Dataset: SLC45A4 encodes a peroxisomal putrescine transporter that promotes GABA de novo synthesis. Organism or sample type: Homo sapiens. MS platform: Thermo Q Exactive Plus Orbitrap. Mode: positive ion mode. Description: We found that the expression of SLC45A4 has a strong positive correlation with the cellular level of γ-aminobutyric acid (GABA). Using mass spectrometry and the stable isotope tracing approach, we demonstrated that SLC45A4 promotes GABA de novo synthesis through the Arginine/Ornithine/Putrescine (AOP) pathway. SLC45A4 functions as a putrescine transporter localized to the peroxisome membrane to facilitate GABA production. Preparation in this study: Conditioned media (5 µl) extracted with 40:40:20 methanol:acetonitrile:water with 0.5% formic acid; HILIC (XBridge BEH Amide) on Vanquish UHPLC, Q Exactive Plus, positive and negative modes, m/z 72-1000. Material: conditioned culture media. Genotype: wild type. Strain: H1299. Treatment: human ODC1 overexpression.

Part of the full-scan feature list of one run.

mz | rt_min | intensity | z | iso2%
306.264 | 1.92 | 6.1e4 | - | -
316.321 | 1.92 | 6.1e4 | - | -
380.337 | 1.92 | 5.9e4 | - | -
204.102 | 1.92 | 5.8e4 | - | -
177.112 | 1.92 | 5.0e4 | - | -
296.101 | 1.93 | 1.8e5 | - | -
281.171 | 1.93 | 1.5e5 | - | -
309.227 | 1.93 | 1.2e5 | - | -
394.353 | 1.93 | 1.0e5 | - | -
639.922 | 1.93 | 9.1e4 | - | -
482.406 | 1.93 | 8.2e4 | - | -
270.074 | 1.93 | 8.1e4 | - | -
324.275 | 1.93 | 7.0e4 | - | -
368.265 | 1.93 | 6.5e4 | - | -
326.217 | 1.93 | 6.5e4 | - | -
275.278 | 1.93 | 6.1e4 | - | -
296.207 | 1.93 | 5.6e4 | - | -
238.201 | 1.93 | 5.5e4 | - | -
368.064 | 1.93 | 4.9e4 | - | -
217.107 | 1.93 | 9.8e4 | - | -
157.050 | 1.93 | 9.7e4 | - | -
264.144 | 1.93 | 8.8e4 | - | -
243.083 | 1.93 | 8.7e4 | - | -
403.101 | 1.93 | 7.1e4 | - | -
312.363 | 1.93 | 6.9e4 | - | -
129.019 | 1.93 | 6.4e4 | - | -
325.212 | 1.93 | 5.3e4 | - | -
308.280 | 1.94 | 1.6e5 | - | -
207.159 | 1.94 | 1.1e5 | - | -
242.284 | 1.94 | 1.0e5 | - | -
210.041 | 1.94 | 6.7e4 | - | -
390.046 | 1.94 | 5.3e4 | - | -
365.136 | 1.95 | 1.9e5 | - | -
212.165 | 1.95 | 9.2e4 | - | -
235.154 | 1.95 | 8.8e4 | - | -
199.073 | 1.95 | 7.1e4 | - | -
267.172 | 1.95 | 6.4e4 | - | -
424.363 | 1.95 | 5.9e4 | - | -
392.265 | 1.95 | 5.5e4 | - | -
207.149 | 1.95 | 4.6e4 | - | -
